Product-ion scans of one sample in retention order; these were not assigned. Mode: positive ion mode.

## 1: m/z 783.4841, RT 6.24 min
strong (>30%): 184.0730 185.0753
medium (5-30%): 781.0714 125.0002 184.9618
weak (<5%): 86.0980 497.3423 496.3389 184.8567 527.3305 166.0635

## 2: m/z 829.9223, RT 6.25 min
strong (>30%): 184.0723 770.4720 808.5873 809.5812 784.5727 810.5696 647.4993
medium (5-30%): 646.4720 646.4863 601.5223 742.5395 741.5234 601.4991 809.6085 630.5501 646.5071 184.0963
weak (<5%): 124.9899 124.9989

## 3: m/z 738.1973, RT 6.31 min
strong (>30%): 597.4871
medium (5-30%): 184.0738 695.4544
weak (<5%): 623.5023 623.5287 599.5167 596.5243 313.2775 393.2225 695.4417 575.4902

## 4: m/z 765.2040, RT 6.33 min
strong (>30%): 624.5054
medium (5-30%): 623.5024

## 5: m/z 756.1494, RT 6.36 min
strong (>30%): 184.0722
medium (5-30%): 185.0752 601.4968 615.5059
weak (<5%): 600.5234 575.5013 124.9980 754.2007 615.5285 754.1057

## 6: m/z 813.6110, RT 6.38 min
strong (>30%): 628.5361 184.0721
medium (5-30%): 672.5031 186.0771 770.4763 627.5336 185.0750 342.3076 599.4993
weak (<5%): 341.3049 187.0796 806.5750 740.5232 754.4739 810.9943 795.6629

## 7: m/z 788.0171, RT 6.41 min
strong (>30%): 184.0728 185.0751
medium (5-30%): 186.0769 647.4971 603.5335 745.4775
weak (<5%): 124.9996 187.0778 785.0775

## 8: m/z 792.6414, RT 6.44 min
strong (>30%): 184.0727 651.5280
medium (5-30%): 790.0612 124.9999 482.3592
weak (<5%): 184.9613 86.0981 650.5206 784.5788 609.5228 166.0620 185.1668

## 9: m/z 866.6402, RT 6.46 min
strong (>30%): 808.5794
medium (5-30%): 767.5411 184.0727 626.5269 681.5733 806.4814
weak (<5%): 725.5451 766.5385 625.5133

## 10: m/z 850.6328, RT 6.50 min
strong (>30%): 792.5881
medium (5-30%): 850.6383 184.0728

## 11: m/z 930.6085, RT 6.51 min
strong (>30%): 930.6036 627.5308
medium (5-30%): 846.5599 912.5881 894.5797
weak (<5%): 341.3053 792.5851 876.5835 912.6310 304.0812 220.0390 625.5338

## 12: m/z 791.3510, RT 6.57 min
strong (>30%): 650.5211 184.0733
medium (5-30%): 606.5551 649.5131
weak (<5%): 185.0767 789.0272 605.5612

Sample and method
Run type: pooled QC
Data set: Metabolomics Workbench ST000672 - GNPS - Diabetic Microvascular Plasma/Tissue Comparison (part II)
